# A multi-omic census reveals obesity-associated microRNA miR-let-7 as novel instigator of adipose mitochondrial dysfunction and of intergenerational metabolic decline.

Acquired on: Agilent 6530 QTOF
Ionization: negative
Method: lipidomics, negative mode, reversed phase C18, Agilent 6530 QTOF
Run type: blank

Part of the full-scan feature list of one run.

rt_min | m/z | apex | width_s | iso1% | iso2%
1.02 | 194.992 | 3.8e4 | 25 | - | -
1.02 | 127.004 | 1.2e4 | 23 | - | -
1.02 | 335.038 | 3.6e3 | 15 | - | -
1.02 | 375.182 | 3.3e3 | 21 | - | -
1.02 | 319.208 | 3.2e3 | 4 | - | -
1.02 | 401.200 | 2.9e3 | 6 | - | -
1.02 | 665.402 | 2.4e3 | 7 | - | -
1.03 | 197.966 | 5.4e3 | 20 | - | -
1.03 | 209.007 | 2.2e3 | 26 | - | -
1.03 | 689.437 | 2.2e3 | 8 | - | -
1.03 | 180.976 | 2.2e3 | 22 | - | -
1.04 | 61.991 | 6.5e3 | 21 | - | -
1.04 | 253.035 | 4.1e3 | 16 | - | -
1.04 | 422.146 | 2.2e3 | 11 | - | -
1.04 | 301.007 | 2.2e3 | 14 | - | -
1.04 | 763.489 | 2.0e3 | 5 | - | -
1.05 | 341.114 | 5.1e3 | 20 | - | -
1.05 | 718.418 | 2.3e3 | 7 | - | -
1.05 | 482.155 | 2.0e3 | 20 | - | -
1.06 | 143.994 | 1.6e4 | 18 | - | -
1.06 | 305.218 | 5.3e3 | 22 | 22 | -
1.06 | 179.059 | 3.3e3 | 20 | - | -
1.06 | 800.423 | 2.9e3 | 5 | - | -
1.06 | 306.029 | 2.5e3 | 35 | - | -
1.06 | 300.012 | 1.9e3 | 32 | - | -
1.06 | 195.995 | 1.9e3 | 4 | - | -
1.06 | 181.010 | 1.8e3 | 23 | - | -
1.07 | 400.149 | 4.5e3 | 20 | - | -
1.07 | 248.964 | 2.7e4 | 21 | - | -
1.07 | 217.126 | 2.2e3 | 8 | - | -
1.07 | 347.153 | 2.0e3 | 14 | - | -
1.07 | 249.975 | 1.8e3 | 13 | - | -
1.08 | 543.338 | 1.9e4 | 6 | 30 | 9
1.08 | 542.339 | 5.0e3 | 6 | - | -
1.08 | 401.136 | 3.8e3 | 21 | 24 | -
1.08 | 621.377 | 2.1e3 | 6 | - | -
1.09 | 309.178 | 6.7e3 | 23 | - | -
1.09 | 519.295 | 2.9e3 | 7 | - | -
1.09 | 113.992 | 2.8e3 | 181 | - | -
1.10 | 293.181 | 9.5e3 | 23 | 25 | -
1.10 | 250.148 | 3.8e3 | 5 | - | -
1.10 | 311.172 | 2.8e3 | 24 | - | -
1.11 | 321.213 | 6.5e3 | 5 | 22 | -
1.11 | 276.995 | 5.5e3 | 29 | - | -
1.11 | 340.128 | 3.4e3 | 19 | - | -
1.11 | 234.979 | 2.9e3 | 30 | - | -
1.11 | 134.868 | 2.3e3 | 36 | - | -
1.12 | 319.199 | 9.3e3 | 4 | 24 | -
1.12 | 353.205 | 4.5e3 | 25 | 26 | -
1.12 | 675.420 | 2.1e3 | 8 | - | -
1.12 | 215.038 | 1.9e3 | 19 | - | -
1.12 | 403.211 | 1.8e3 | 9 | - | -
1.12 | 401.198 | 6.6e3 | 5 | 27 | -
1.12 | 291.202 | 5.8e3 | 21 | - | -
1.12 | 1287.013 | 5.2e3 | 5 | 30 | -
1.12 | 181.075 | 4.8e3 | 19 | - | -
1.12 | 446.207 | 4.7e3 | 23 | - | -
1.12 | 101.006 | 4.4e3 | 24 | - | -
1.12 | 756.395 | 4.2e3 | 5 | 49 | -
1.12 | 674.391 | 3.8e3 | 5 | - | -
1.13 | 277.187 | 5.1e3 | 24 | - | -
1.13 | 255.016 | 4.0e3 | 22 | - | -
1.13 | 376.104 | 2.5e3 | 22 | - | -
1.13 | 423.149 | 2.3e3 | 12 | - | -
1.13 | 195.996 | 1.9e3 | 27 | - | -
1.13 | 601.376 | 1.8e3 | 10 | - | -
1.14 | 498.314 | 7.4e3 | 7 | - | -
1.14 | 475.258 | 4.1e3 | 8 | 43 | -
1.14 | 556.330 | 2.7e3 | 35 | - | -
1.15 | 499.311 | 3.3e4 | 6 | 28 | 7
1.16 | 421.160 | 4.7e3 | 20 | - | -
1.16 | 266.154 | 2.1e3 | 21 | - | -
1.16 | 292.035 | 1.8e3 | 8 | - | -
1.16 | 155.002 | 2.9e3 | 23 | - | -
1.16 | 485.293 | 2.2e3 | 8 | 40 | -
1.16 | 132.871 | 2.0e3 | 36 | - | -
1.17 | 712.370 | 5.3e3 | 5 | 45 | -
1.17 | 630.366 | 5.1e3 | 6 | - | -
1.17 | 195.087 | 2.6e3 | 9 | - | -
1.17 | 456.999 | 1.9e3 | 47 | - | -
1.17 | 121.035 | 1.8e3 | 54 | - | -
1.18 | 445.203 | 1.6e4 | 28 | - | -
1.18 | 265.151 | 1.1e4 | 22 | - | -
1.18 | 485.287 | 1.9e3 | 12 | 45 | -
1.18 | 240.978 | 1.8e3 | 30 | - | -
1.19 | 158.942 | 2.7e3 | 126 | - | -
1.19 | 441.259 | 2.6e3 | 17 | 35 | -
1.20 | 157.000 | 5.9e3 | 20 | - | -
1.20 | 499.174 | 4.3e3 | 147 | - | -
1.21 | 455.285 | 3.8e4 | 7 | 29 | 6
1.21 | 431.240 | 5.4e3 | 5 | 40 | 40
1.21 | 397.231 | 2.8e3 | 28 | - | -
1.21 | 557.349 | 2.7e3 | 8 | - | -
1.21 | 423.155 | 2.1e3 | 9 | - | -
1.21 | 454.288 | 9.9e3 | 7 | - | -
1.23 | 668.344 | 5.9e3 | 6 | 43 | -
1.23 | 1594.014 | 3.7e3 | 5 | 47 | -
1.23 | 217.126 | 2.3e3 | 4 | - | -
1.24 | 586.340 | 5.7e3 | 6 | 45 | -
1.25 | 671.324 | 1.8e3 | 5 | - | -
1.27 | 410.262 | 6.1e3 | 6 | - | -
1.28 | 411.259 | 2.5e4 | 6 | 24 | -
1.28 | 387.216 | 3.9e3 | 5 | 33 | -
1.28 | 513.325 | 2.7e3 | 10 | 39 | -
1.29 | 197.053 | 2.2e3 | 36 | - | -
1.30 | 283.039 | 1.9e3 | 12 | - | -
1.31 | 542.315 | 5.6e3 | 6 | 57 | -
1.31 | 627.296 | 2.0e3 | 6 | - | -
1.31 | 624.318 | 5.2e3 | 7 | 45 | -
1.31 | 281.176 | 2.0e3 | 4 | - | -
1.32 | 199.173 | 6.3e3 | 5 | 16 | -
1.32 | 568.331 | 1.8e3 | 16 | - | -
1.33 | 224.028 | 2.7e3 | 66 | - | -
1.37 | 489.280 | 2.4e4 | 6 | 33 | 6
1.37 | 367.233 | 3.7e3 | 7 | - | -
1.37 | 499.302 | 3.0e3 | 6 | - | -
1.37 | 217.126 | 2.3e3 | 12 | - | -
1.38 | 673.397 | 1.9e3 | 10 | - | -
1.39 | 498.291 | 5.5e3 | 6 | - | -
1.39 | 580.291 | 4.3e3 | 7 | 44 | 15
1.39 | 233.031 | 2.9e3 | 139 | - | -
1.40 | 583.268 | 1.9e3 | 5 | - | -
1.41 | 277.187 | 1.8e3 | 17 | - | -
1.42 | 469.299 | 3.5e3 | 11 | 34 | -
1.46 | 425.272 | 2.6e3 | 12 | - | -
1.47 | 454.265 | 3.0e3 | 8 | - | -
1.48 | 536.265 | 2.4e3 | 6 | - | -
1.49 | 629.373 | 2.4e3 | 9 | - | -
1.50 | 629.370 | 2.5e3 | 12 | 49 | -
1.51 | 473.285 | 1.8e4 | 6 | 36 | 9
1.59 | 225.188 | 2.5e3 | 7 | - | -
1.63 | 489.279 | 1.8e4 | 7 | 32 | 7
1.63 | 217.123 | 2.2e3 | 7 | - | -
1.64 | 585.345 | 3.0e3 | 14 | - | -
1.64 | 541.320 | 2.3e3 | 18 | - | -
1.72 | 456.998 | 2.0e3 | 69 | - | -
1.73 | 341.273 | 6.1e3 | 6 | 26 | -
1.74 | 374.996 | 2.8e3 | 110 | - | -
1.90 | 309.179 | 3.1e3 | 20 | - | -
1.93 | 217.126 | 2.2e3 | 22 | - | -
1.94 | 225.007 | 2.5e3 | 27 | - | -
2.01 | 239.204 | 2.2e3 | 7 | - | -
2.01 | 218.936 | 2.0e3 | 56 | - | -
2.04 | 421.264 | 1.9e3 | 5 | - | -
2.05 | 225.006 | 2.6e3 | 5 | - | -
2.09 | 217.126 | 2.2e3 | 5 | - | -
2.10 | 227.205 | 1.5e4 | 6 | 17 | -
2.11 | 309.196 | 3.6e3 | 3 | - | -
2.13 | 224.030 | 1.8e3 | 5 | - | -
2.20 | 224.028 | 1.9e3 | 16 | - | -
2.22 | 301.007 | 1.8e3 | 91 | - | -
2.27 | 389.294 | 3.5e3 | 189 | 32 | -
2.27 | 225.005 | 2.7e3 | 9 | - | -
2.30 | 341.114 | 2.3e3 | 73 | - | -
2.36 | 217.126 | 2.1e3 | 11 | - | -
2.37 | 174.005 | 2.7e3 | 321 | - | -
2.42 | 397.230 | 2.2e3 | 102 | - | -
2.42 | 465.306 | 1.9e3 | 9 | - | -
2.45 | 376.102 | 1.8e3 | 8 | - | -
2.51 | 655.422 | 2.7e3 | 8 | 67 | 19
2.51 | 376.104 | 2.0e3 | 82 | - | -
2.53 | 335.223 | 3.8e3 | 7 | 24 | -
2.53 | 225.007 | 2.7e3 | 19 | - | -
2.54 | 253.221 | 2.4e4 | 7 | 19 | -
2.55 | 224.028 | 2.3e3 | 17 | - | -
2.60 | 309.179 | 3.5e3 | 72 | - | -
2.62 | 241.221 | 1.2e4 | 6 | 17 | -
2.62 | 59.080 | 3.8e3 | 5 | - | -
2.62 | 323.223 | 2.2e3 | 6 | 29 | -
2.64 | 337.228 | 2.3e3 | 20 | 33 | -
2.64 | 217.125 | 1.9e3 | 2 | - | -
2.68 | 671.270 | 2.2e3 | 5 | 36 | 47
2.69 | 695.313 | 8.4e3 | 5 | 41 | 10
2.76 | 155.004 | 1.8e3 | 13 | - | -
2.78 | 305.220 | 2.5e3 | 57 | - | -
2.78 | 225.005 | 2.3e3 | 13 | - | -
2.79 | 59.080 | 3.6e3 | 8 | - | -
2.79 | 423.153 | 1.8e3 | 31 | - | -
2.81 | 217.125 | 1.8e3 | 11 | - | -
2.92 | 489.280 | 4.5e3 | 40 | - | -
2.95 | 267.236 | 4.6e3 | 9 | 18 | -
2.96 | 279.236 | 6.3e3 | 24 | 21 | -
2.97 | 225.009 | 2.1e3 | 20 | - | -
2.97 | 291.202 | 1.8e3 | 45 | - | -
3.02 | 255.236 | 1.8e5 | 5 | 18 | 2
3.02 | 337.239 | 2.6e4 | 5 | 21 | -
3.02 | 419.242 | 9.3e3 | 5 | 28 | -
3.02 | 501.244 | 4.3e3 | 5 | 29 | -
3.02 | 391.209 | 2.4e3 | 5 | 24 | -
3.02 | 583.247 | 2.1e3 | 5 | 29 | -
3.02 | 291.012 | 1.9e3 | 48 | - | -
3.09 | 242.180 | 2.2e3 | 4 | - | -
3.10 | 417.324 | 3.4e3 | 6 | 28 | -
3.10 | 239.095 | 2.1e3 | 5 | - | -
3.12 | 641.414 | 1.8e3 | 8 | 55 | -
3.13 | 537.381 | 7.7e3 | 5 | 36 | -
3.14 | 225.007 | 2.3e3 | 13 | - | -
3.16 | 130.948 | 2.2e3 | 327 | - | -
3.17 | 227.205 | 3.1e3 | 51 | 26 | -
3.21 | 59.080 | 3.5e3 | 9 | - | -
